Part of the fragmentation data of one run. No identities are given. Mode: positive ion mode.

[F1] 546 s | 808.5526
808.5520 100
117.0909 5
175.1316 5
186.1236 4
783.8766 4
797.5402 4
99.0812 4
737.4940 4
108.0869 4
496.8349 3
431.2802 3
467.3077 3
642.4349 3
409.7711 3
786.5347 3
554.3697 3
641.4572 3
693.4629 3
786.2914 3
533.0200 3
435.2884 3
790.0331 3
439.7817 3
775.2872 3
197.1158 3
233.1779 3
805.0483 3
374.2305 3

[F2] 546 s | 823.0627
823.0622 100
819.5610 24
819.3096 14
819.8140 12
820.0602 11
808.3035 10
808.5566 9
808.0535 8
808.8058 8
786.5425 7
820.5566 6
175.1327 5
786.0387 5
99.0827 5
786.2859 4
694.4401 3
108.0854 3
389.2458 3
525.3587 3
583.3914 3
670.4530 3
431.2787 3
821.1620 3
446.2940 3
809.0478 3
809.3046 3
729.4964 3
775.5318 3

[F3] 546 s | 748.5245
746.2625 100
746.5107 91
746.0109 75
746.7619 71
747.0092 59
409.2661 32
496.3293 30
612.4169 24
117.0914 24
313.1983 23
233.1737 23
554.3714 21
525.3504 21
467.3139 20
554.8759 20
438.2896 19
583.3903 19
745.2967 19
737.5112 18
175.1329 18
547.3607 18
469.3128 18
735.5016 17
641.9380 17
670.9581 16
473.9836 16
496.8322 16
735.2550 16

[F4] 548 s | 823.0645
823.0620 100
819.5555 20
819.8078 18
808.2961 16
819.3121 13
808.8055 11
820.0666 10
808.5569 10
820.3118 9
786.5417 8
808.0491 7
175.1328 7
786.0377 7
479.3232 6
786.2839 5
157.1229 5
446.2854 5
809.0613 4
99.0833 4
694.4465 4
206.1436 4
195.1524 4
255.1581 4
554.3792 4
786.7939 4
620.4075 4
489.3159 4
547.3627 3

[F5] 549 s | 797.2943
797.2939 100
794.0450 5
794.5425 4
794.2851 2
786.5399 2
793.7908 2
793.5402 2
783.0387 2
157.1212 2
786.0336 2
760.7769 2
795.5378 2
783.2900 2
157.1024 2
670.9548 1
641.9338 1
782.7902 1
612.4099 1
525.3478 1
175.1319 1
583.8918 1
699.9755 1
455.2945 1
786.2891 1
438.2855 1
494.3257 1
749.7592 1
467.3095 1

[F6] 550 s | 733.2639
380.2476 100
473.9829 94
731.7465 90
493.3294 80
493.6630 80
415.9386 72
438.2908 66
186.1249 64
409.2680 62
351.2277 59
435.2924 58
389.2530 57
583.3924 57
416.2768 57
554.3716 57
474.3117 52
409.7679 51
731.4926 51
526.3495 49
512.6829 48
233.1760 48
612.9138 47
496.3302 47
532.0206 44
525.3493 43
215.1436 43
175.1329 43
513.0106 42

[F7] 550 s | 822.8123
822.8127 100
819.8122 19
819.3049 17
819.5620 15
808.5602 14
808.3058 13
694.4398 12
786.5383 9
820.0632 9
117.0913 7
786.2878 6
808.7951 5
819.0520 4
243.9438 4
226.9502 4
820.2920 4
554.3762 4
808.0521 4
186.1234 4
695.4495 4
467.3150 4
786.7985 4
409.2671 3
391.9132 3
526.3558 3
786.0355 3
699.9785 3
820.5455 3

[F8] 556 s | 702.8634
226.9518 100
158.9642 27
362.9269 19
430.9154 12
227.9550 6
294.9391 5
90.9759 5
184.0733 2

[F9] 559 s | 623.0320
623.0311 100
540.0062 95
558.0169 31
477.9873 28
115.0867 26
393.9704 20
475.9933 17
413.9758 14
455.9871 13
383.3280 12
365.3173 12
415.9715 12
541.0101 11
331.9548 8
366.3049 6
457.9847 5
559.0210 5
351.9601 5
289.9406 5
116.0703 4
395.9650 4
401.3387 4

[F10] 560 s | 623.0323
623.0322 100
540.0052 81
477.9904 30
558.0160 29
475.9917 16
455.9867 15
115.0873 13
393.9696 12
541.0079 11
415.9715 10
331.9530 10
413.9749 9
365.3166 9
383.3277 7
351.9591 6
289.9432 6
353.9518 5
395.9613 4
457.9839 4
287.9458 4
373.9654 4

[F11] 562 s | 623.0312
623.0320 100
540.0060 76
558.0167 27
477.9881 26
455.9856 17
393.9715 16
475.9926 15
541.0091 11
413.9775 8
415.9729 8
351.9573 7
331.9532 6
115.0877 5
457.9824 5
287.9459 4
289.9443 4
291.9377 4
559.0207 4

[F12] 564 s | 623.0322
623.0322 100
540.0063 87
477.9878 32
558.0168 30
475.9937 17
393.9695 15
455.9884 15
415.9733 12
413.9774 12
331.9533 10
541.0085 9
351.9619 7
289.9446 5
125.9913 4
457.9805 4
559.0194 4
269.9365 4
395.9672 4

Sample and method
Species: Escherichia coli
Mass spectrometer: impact HD
Sample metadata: extract: methanol-water (4:1); strain: BL21
Title: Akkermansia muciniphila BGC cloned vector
